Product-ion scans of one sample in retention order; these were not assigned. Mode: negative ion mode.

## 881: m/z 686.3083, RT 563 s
312.2910(871)
641.5596(1000)
641.5771(677)

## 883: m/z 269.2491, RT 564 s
269.2493(1000)

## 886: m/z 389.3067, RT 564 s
330.2891(1000)

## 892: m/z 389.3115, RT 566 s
329.2878(1000)

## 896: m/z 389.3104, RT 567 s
329.2899(1000)

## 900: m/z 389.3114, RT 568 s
329.2902(1000)

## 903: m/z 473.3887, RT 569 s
219.0877(155)
389.2566(115)
473.3863(1000)

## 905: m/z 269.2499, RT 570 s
269.2189(51)
269.2485(1000)

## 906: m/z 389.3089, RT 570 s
329.2904(1000)
330.2940(906)

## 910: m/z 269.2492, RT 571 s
269.2094(67)
269.2492(1000)

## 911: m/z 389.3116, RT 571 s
329.2779(838)
329.2892(1000)
331.2904(574)

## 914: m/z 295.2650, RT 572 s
295.2655(1000)

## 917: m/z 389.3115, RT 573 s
329.2833(1000)

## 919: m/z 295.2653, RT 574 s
237.1075(195)
295.2641(1000)

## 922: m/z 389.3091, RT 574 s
329.2870(1000)
330.2881(251)

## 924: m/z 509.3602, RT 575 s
363.1805(1000)

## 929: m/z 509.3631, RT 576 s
509.2635(1000)

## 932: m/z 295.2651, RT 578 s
177.4132(61)
295.2645(1000)

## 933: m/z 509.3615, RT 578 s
363.1803(1000)

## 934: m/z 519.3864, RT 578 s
219.0876(227)
221.0564(236)
473.3593(209)
473.3853(1000)
474.3897(732)
475.3930(200)

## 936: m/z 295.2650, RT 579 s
134.6778(37)
295.2649(1000)

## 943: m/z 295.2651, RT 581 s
295.2635(1000)

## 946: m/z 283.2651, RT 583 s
282.2537(178)
283.2642(1000)

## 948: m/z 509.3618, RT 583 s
126.9064(682)
241.2195(1000)
306.1971(561)

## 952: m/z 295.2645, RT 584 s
295.2643(1000)

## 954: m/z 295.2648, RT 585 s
295.2650(1000)

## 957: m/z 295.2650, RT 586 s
295.2657(1000)

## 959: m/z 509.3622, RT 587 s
253.2160(1000)

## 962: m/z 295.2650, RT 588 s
295.2644(1000)

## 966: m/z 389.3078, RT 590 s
329.2874(1000)

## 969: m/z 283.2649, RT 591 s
283.2639(1000)

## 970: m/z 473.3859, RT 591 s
219.0917(126)
473.3870(1000)

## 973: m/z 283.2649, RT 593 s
283.2657(1000)

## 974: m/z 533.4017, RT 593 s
126.9038(77)
219.0849(47)
467.2360(40)
473.3854(1000)
474.3874(349)
475.3834(80)

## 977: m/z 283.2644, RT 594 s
242.8356(79)
283.2650(1000)

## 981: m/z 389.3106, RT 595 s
329.2819(1000)

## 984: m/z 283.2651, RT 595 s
283.2655(1000)

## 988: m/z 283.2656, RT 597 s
244.0220(40)
283.2658(1000)

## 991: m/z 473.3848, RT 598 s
387.2765(133)
473.3843(1000)

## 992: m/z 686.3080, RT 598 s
298.2760(217)
641.5728(1000)

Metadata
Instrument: Bruker timsTOF
Run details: run type: blank
Dataset: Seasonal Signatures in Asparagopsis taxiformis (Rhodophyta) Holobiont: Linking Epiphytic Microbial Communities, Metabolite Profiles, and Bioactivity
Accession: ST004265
